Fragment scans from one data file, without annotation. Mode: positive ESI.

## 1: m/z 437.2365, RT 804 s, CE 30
437.236 (999)
429.919 (17)
373.417 (16)
368.767 (15)
324.302 (17)
319.035 (14)
302.253 (16)
261.124 (14)
261.062 (17)
223.169 (17)
207.942 (15)
205.158 (29)
197.132 (18)
194.009 (14)
187.148 (29)
121.101 (16)
110.111 (16)
94.123 (18)
85.065 (22)
70.065 (19)

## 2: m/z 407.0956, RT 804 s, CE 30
249.065 (32)
231.113 (51)
231.102 (194)
231.063 (999)
213.058 (47)

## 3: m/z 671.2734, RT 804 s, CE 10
671.273 (999)
495.241 (69)

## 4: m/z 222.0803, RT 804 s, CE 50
217.075 (52)
199.064 (117)
180.061 (36)
169.054 (42)
162.051 (75)
151.043 (40)
149.023 (35)
146.997 (73)
137.027 (31)
128.986 (75)
56.965 (999)

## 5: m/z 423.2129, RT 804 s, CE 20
423.213 (112)
247.181 (999)
247.131 (96)
247.095 (201)

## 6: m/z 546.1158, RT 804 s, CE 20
546.116 (999)
370.083 (546)

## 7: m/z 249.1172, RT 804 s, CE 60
233.070 (126)
207.054 (374)
198.024 (215)
189.044 (235)
181.038 (186)
163.028 (999)
161.065 (76)
161.012 (85)
145.017 (211)
139.051 (129)
137.012 (279)
126.044 (156)
119.002 (819)
116.966 (49)
113.036 (59)
105.070 (49)
104.031 (64)
100.991 (273)
91.054 (78)
84.960 (43)
57.070 (49)
56.965 (819)

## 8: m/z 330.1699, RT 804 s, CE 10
330.170 (999)
182.117 (7)

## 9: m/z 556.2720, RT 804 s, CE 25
114.066 (999)

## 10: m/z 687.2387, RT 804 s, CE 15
687.241 (293)
511.207 (999)

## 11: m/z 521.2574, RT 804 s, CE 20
521.257 (999)

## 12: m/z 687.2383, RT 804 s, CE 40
511.207 (999)
453.201 (115)
423.191 (44)
409.175 (245)
379.164 (52)
365.148 (79)
335.138 (35)
321.122 (75)
303.112 (57)
291.112 (39)
277.096 (227)
259.086 (77)
251.080 (81)
247.085 (72)
233.070 (357)
207.054 (97)
189.044 (91)
163.028 (48)

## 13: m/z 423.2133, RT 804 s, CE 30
247.181 (999)
247.131 (78)
247.095 (95)

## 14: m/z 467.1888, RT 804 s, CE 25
467.189 (999)
409.183 (11)
291.120 (6)

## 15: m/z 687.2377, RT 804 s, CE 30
511.207 (999)
409.175 (45)

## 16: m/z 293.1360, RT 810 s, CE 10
293.136 (999)
275.127 (12)
271.011 (12)
270.029 (10)
265.926 (6)
265.055 (11)
265.036 (24)
264.927 (10)
252.018 (8)
249.118 (14)
249.059 (15)
247.132 (6)
247.025 (17)
246.917 (6)
233.115 (7)
149.023 (11)

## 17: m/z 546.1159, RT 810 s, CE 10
546.115 (999)
370.083 (11)

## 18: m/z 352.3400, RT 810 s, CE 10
352.340 (999)
329.323 (304)
328.978 (29)
229.063 (29)
190.086 (42)
176.017 (43)
172.175 (27)
158.138 (28)
114.066 (30)
110.965 (26)
102.868 (16)

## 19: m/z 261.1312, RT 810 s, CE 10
261.131 (999)

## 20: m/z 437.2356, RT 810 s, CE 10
437.236 (999)
413.962 (17)
367.699 (11)
367.677 (11)
339.263 (16)
335.711 (22)
290.266 (10)
261.111 (26)
253.016 (11)
211.164 (19)
198.783 (18)
186.155 (16)
144.899 (17)
134.919 (19)
93.999 (17)
92.088 (15)
77.103 (16)
51.933 (17)

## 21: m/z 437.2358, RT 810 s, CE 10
437.236 (999)
390.138 (19)
346.409 (17)
345.892 (18)
328.213 (17)
254.172 (17)
238.740 (18)
234.752 (19)
214.265 (19)
208.026 (18)
161.161 (19)
147.934 (18)
125.148 (11)
124.991 (18)
124.855 (20)
114.143 (11)
106.871 (19)
70.062 (19)
68.997 (19)

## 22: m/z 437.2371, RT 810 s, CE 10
437.237 (999)
428.505 (11)
422.865 (12)
419.086 (12)
414.257 (11)
375.969 (12)
293.191 (13)
285.915 (11)
263.075 (10)
226.141 (11)
160.165 (12)
148.093 (13)
93.899 (6)
79.963 (6)
56.988 (12)
53.052 (7)

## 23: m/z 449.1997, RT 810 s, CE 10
449.200 (999)
423.100 (13)
405.086 (11)
403.090 (22)
384.697 (14)
273.168 (53)
271.754 (9)
265.769 (10)
252.251 (9)
243.211 (12)
202.842 (11)
180.862 (7)
157.185 (13)
145.072 (11)
134.113 (12)
112.092 (12)
99.133 (14)
68.037 (11)

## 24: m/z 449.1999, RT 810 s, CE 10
449.200 (999)
395.944 (25)
389.118 (24)
299.211 (14)
294.912 (23)
288.069 (13)
273.168 (48)
273.112 (33)
273.075 (39)
250.789 (23)
192.170 (30)
178.228 (40)
147.842 (24)
121.006 (27)
78.927 (14)
57.992 (24)

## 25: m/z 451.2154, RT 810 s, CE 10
451.215 (999)
442.379 (18)
439.892 (20)
423.135 (24)
420.161 (24)
405.692 (21)
391.034 (50)
347.713 (23)
335.044 (42)
323.111 (22)
275.141 (27)
275.125 (22)
275.091 (32)
241.969 (18)
210.871 (20)
178.228 (41)
138.178 (16)
66.912 (14)

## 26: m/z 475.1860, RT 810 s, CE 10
475.187 (999)
457.175 (20)
429.051 (15)
400.066 (20)
381.923 (19)
377.270 (15)
271.190 (18)
247.043 (18)
201.136 (13)
188.049 (10)
141.013 (17)
106.089 (16)
98.132 (15)
90.956 (15)
63.063 (17)
55.950 (10)

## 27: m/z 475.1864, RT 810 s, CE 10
475.186 (999)
405.222 (30)
402.968 (33)
400.067 (50)
356.976 (25)
338.982 (29)
320.309 (25)
299.091 (42)
261.178 (34)
259.230 (28)
245.815 (17)
243.114 (30)
229.046 (30)
211.137 (30)
178.225 (44)
145.971 (30)
81.868 (15)

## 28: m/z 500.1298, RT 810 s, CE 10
500.131 (999)
178.227 (13)

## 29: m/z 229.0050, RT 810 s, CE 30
201.010 (117)
186.983 (69)
185.076 (39)
182.999 (55)
168.973 (81)
158.988 (999)
158.004 (32)
157.065 (31)
115.982 (43)
95.086 (33)

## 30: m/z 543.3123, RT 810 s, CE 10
543.312 (999)
501.311 (6)
500.307 (124)
483.279 (27)
459.279 (6)
351.107 (176)
177.054 (43)
133.085 (6)

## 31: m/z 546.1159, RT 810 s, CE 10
546.115 (999)
527.553 (21)
283.862 (21)
251.220 (19)
203.922 (19)
178.229 (22)
174.872 (25)
129.124 (14)
65.038 (12)

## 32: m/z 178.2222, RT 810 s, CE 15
172.981 (84)
172.946 (431)
155.975 (316)
155.933 (139)
155.000 (103)
154.990 (221)
154.936 (999)
152.994 (106)
152.972 (60)
150.980 (76)
150.027 (55)
145.990 (85)
136.925 (72)
135.968 (84)
134.961 (110)
132.081 (66)
114.037 (346)
109.989 (326)
92.962 (173)
90.972 (302)
88.022 (191)
72.961 (264)

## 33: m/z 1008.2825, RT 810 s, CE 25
719.215 (38)
640.821 (35)
522.159 (38)
522.113 (938)
509.159 (999)
501.122 (34)
464.107 (104)
420.081 (100)
332.029 (48)
301.974 (37)
240.147 (40)
183.051 (37)

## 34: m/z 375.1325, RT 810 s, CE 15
375.132 (999)
363.417 (18)
351.991 (19)
333.061 (19)
331.143 (426)
307.270 (17)
306.000 (22)
246.188 (20)
207.054 (39)
189.043 (26)
186.988 (21)
95.049 (18)
59.039 (18)
58.998 (15)

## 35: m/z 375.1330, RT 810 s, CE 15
375.133 (999)
357.007 (36)
352.856 (31)
351.988 (46)
333.023 (39)
331.143 (380)
315.013 (32)
309.852 (31)
295.810 (19)
291.110 (28)
275.815 (33)
266.838 (31)
265.839 (31)
207.053 (32)
204.893 (20)
189.043 (30)
182.986 (31)
142.845 (30)
116.097 (25)
62.969 (27)
61.038 (17)
60.056 (32)

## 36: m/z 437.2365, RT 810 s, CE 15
437.236 (999)
400.947 (14)
378.172 (14)
368.148 (13)
322.117 (14)
283.345 (14)
277.835 (14)
261.111 (47)
261.074 (38)
258.197 (14)
216.918 (15)
198.999 (16)
196.820 (14)
178.227 (30)
131.123 (8)
107.004 (14)
77.106 (10)

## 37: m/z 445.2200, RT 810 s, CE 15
445.220 (999)
429.090 (14)
427.212 (15)
385.118 (26)
359.029 (15)
339.076 (19)
329.128 (12)
321.244 (9)
308.941 (9)
306.122 (11)
287.080 (11)
269.206 (18)
269.174 (14)
269.137 (36)
269.070 (12)
268.203 (15)
251.164 (12)
233.152 (10)
191.904 (9)
183.109 (6)
147.064 (9)
103.039 (19)

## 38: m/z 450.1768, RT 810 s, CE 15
450.176 (999)
409.079 (26)
409.044 (26)
335.044 (49)
274.144 (152)
274.107 (77)
206.190 (15)
191.162 (21)
174.136 (29)
128.970 (29)
123.040 (15)
96.014 (26)
94.982 (28)
83.944 (19)

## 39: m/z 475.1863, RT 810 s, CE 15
475.186 (999)
415.166 (72)
377.021 (27)
350.089 (18)
349.015 (18)
299.125 (41)
293.054 (36)
275.081 (144)
257.070 (71)
246.292 (18)
207.005 (23)
178.228 (45)
168.911 (21)
92.126 (20)
57.986 (11)

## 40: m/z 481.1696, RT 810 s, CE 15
481.166 (999)
446.286 (27)
393.824 (26)
375.957 (29)
322.000 (26)
305.103 (45)
303.047 (25)
266.798 (31)
220.820 (25)
178.214 (36)
172.023 (27)
102.002 (28)
59.067 (22)

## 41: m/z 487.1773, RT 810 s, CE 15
487.178 (999)
444.439 (42)
441.144 (46)
415.876 (31)
368.278 (36)
366.319 (44)
331.725 (44)
234.210 (27)
178.226 (120)
137.895 (24)
123.091 (43)
109.072 (42)
107.044 (23)
100.929 (27)
65.085 (38)

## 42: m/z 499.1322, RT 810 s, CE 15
499.133 (999)
456.391 (6)
407.112 (6)
393.664 (7)
307.096 (7)
255.167 (6)
218.967 (8)
212.158 (5)
192.795 (7)
179.140 (6)
178.228 (21)
102.979 (6)

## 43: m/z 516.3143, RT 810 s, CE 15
516.314 (999)
499.275 (102)
498.234 (19)
487.878 (17)
399.303 (17)
376.742 (18)
373.444 (12)
368.255 (17)
340.119 (20)
326.392 (16)
315.273 (9)
237.290 (16)
191.170 (15)
178.225 (29)
137.839 (14)
50.923 (16)

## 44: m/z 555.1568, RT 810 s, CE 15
548.647 (34)
485.287 (56)
483.306 (53)
439.540 (57)
434.137 (75)
390.382 (58)
382.088 (58)
379.100 (79)
354.181 (999)
334.930 (55)
331.932 (53)
330.148 (88)
327.742 (53)
288.097 (40)
215.792 (35)
209.128 (63)
194.208 (56)
82.040 (34)
79.887 (54)
72.065 (33)
63.091 (45)
59.987 (58)

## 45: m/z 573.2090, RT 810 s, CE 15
573.208 (999)
527.203 (102)
517.879 (57)
403.162 (55)
374.105 (59)
342.716 (51)
332.057 (28)
290.921 (51)
178.224 (67)
118.955 (46)

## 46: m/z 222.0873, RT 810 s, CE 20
222.088 (287)
217.075 (401)
199.064 (999)
199.018 (99)
198.969 (34)
194.092 (278)
181.054 (119)
56.965 (30)

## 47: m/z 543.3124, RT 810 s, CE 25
543.312 (54)
501.310 (151)
500.306 (999)
177.111 (91)
177.054 (363)
133.085 (349)
131.069 (36)
89.059 (445)
87.043 (141)
86.059 (87)

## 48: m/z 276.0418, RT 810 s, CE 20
276.042 (999)
271.049 (93)
271.012 (26)
253.039 (289)
253.001 (54)
252.896 (12)
235.028 (63)
234.991 (10)
154.087 (11)
100.112 (21)

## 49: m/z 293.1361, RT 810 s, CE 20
293.136 (999)
283.066 (15)
275.128 (29)
275.091 (15)
270.031 (26)
267.055 (22)
265.055 (31)
265.036 (26)
262.082 (23)
257.080 (14)
252.020 (14)
251.898 (19)
249.118 (16)
249.060 (40)
243.157 (15)
233.117 (18)
229.121 (19)
229.087 (15)
228.913 (34)
149.023 (15)
146.178 (16)
102.091 (34)

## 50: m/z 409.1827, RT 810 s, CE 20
409.183 (999)
368.048 (28)
348.951 (20)
339.184 (13)
321.044 (25)
317.853 (12)
312.174 (20)
294.053 (25)
293.050 (51)
292.084 (23)
288.126 (54)
233.116 (28)
233.077 (185)
220.880 (21)
201.034 (18)
188.006 (21)
178.226 (29)
169.133 (74)
161.885 (19)
137.090 (11)
106.938 (13)
68.971 (19)

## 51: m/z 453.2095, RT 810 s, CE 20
453.210 (999)
340.728 (14)
298.039 (15)
277.141 (20)
277.106 (14)
165.983 (14)
151.053 (11)
126.874 (11)
110.140 (15)
95.969 (15)
57.982 (9)

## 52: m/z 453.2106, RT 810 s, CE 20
453.208 (999)
435.333 (187)
282.904 (70)
277.142 (213)
277.107 (46)
246.029 (33)
237.975 (43)
230.801 (25)
210.820 (44)
197.021 (31)
189.202 (40)
178.228 (65)
172.107 (46)
111.092 (42)
95.118 (41)
81.038 (42)
73.966 (34)

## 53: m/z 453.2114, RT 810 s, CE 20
453.210 (999)
435.335 (14)
425.744 (11)
381.215 (13)
372.108 (13)
347.065 (12)
293.800 (8)
293.298 (13)
277.142 (30)
277.106 (18)
259.293 (7)
246.872 (11)
244.054 (11)
230.977 (14)
220.259 (9)
151.154 (7)
102.912 (8)
72.012 (12)
53.045 (12)

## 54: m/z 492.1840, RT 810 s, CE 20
492.184 (999)
480.024 (35)
432.314 (34)
352.225 (31)
316.152 (515)
316.118 (46)
315.330 (33)
250.714 (30)
233.254 (31)
216.249 (21)
213.122 (33)
210.199 (18)
193.075 (24)
180.101 (34)
59.987 (32)
59.913 (30)
57.041 (31)
53.934 (33)

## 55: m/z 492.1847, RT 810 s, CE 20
492.185 (999)
421.507 (30)
412.418 (31)
407.220 (34)
316.152 (556)
316.119 (54)
299.069 (30)
258.819 (29)
248.267 (34)
227.207 (33)
222.282 (33)
194.768 (28)
184.908 (32)
178.228 (115)
177.914 (35)
125.860 (33)

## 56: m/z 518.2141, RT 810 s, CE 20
518.215 (999)
443.701 (36)
439.676 (41)
424.060 (46)
416.864 (36)
391.254 (21)
342.183 (76)
324.172 (278)
299.062 (50)
281.826 (40)
217.965 (22)
109.014 (22)

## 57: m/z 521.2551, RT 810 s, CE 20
521.256 (999)
461.059 (23)
427.159 (24)
413.980 (23)
411.314 (27)
406.302 (22)
345.192 (29)
336.259 (17)
295.223 (23)
281.052 (26)
239.827 (19)
123.040 (25)
114.066 (25)
107.048 (23)
81.064 (14)
73.910 (13)
66.002 (13)

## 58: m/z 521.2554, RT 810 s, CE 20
521.257 (999)
516.232 (33)
514.576 (31)
472.991 (30)
451.903 (34)
389.341 (20)
345.181 (38)
345.133 (59)
345.094 (46)
301.059 (42)
300.881 (38)
282.109 (23)
164.962 (34)
137.070 (24)
68.080 (31)

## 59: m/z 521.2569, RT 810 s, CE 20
521.258 (999)
467.255 (34)
412.888 (35)
353.160 (39)
345.183 (46)
332.850 (35)
318.389 (38)
299.060 (49)
293.831 (40)
186.003 (39)
77.098 (35)

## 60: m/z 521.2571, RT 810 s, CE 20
521.257 (999)
382.259 (14)
368.353 (14)
358.811 (16)
324.256 (9)
261.131 (18)
251.944 (15)
178.225 (44)
146.150 (8)
123.115 (16)
70.918 (9)

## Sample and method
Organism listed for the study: Homo sapiens
Title: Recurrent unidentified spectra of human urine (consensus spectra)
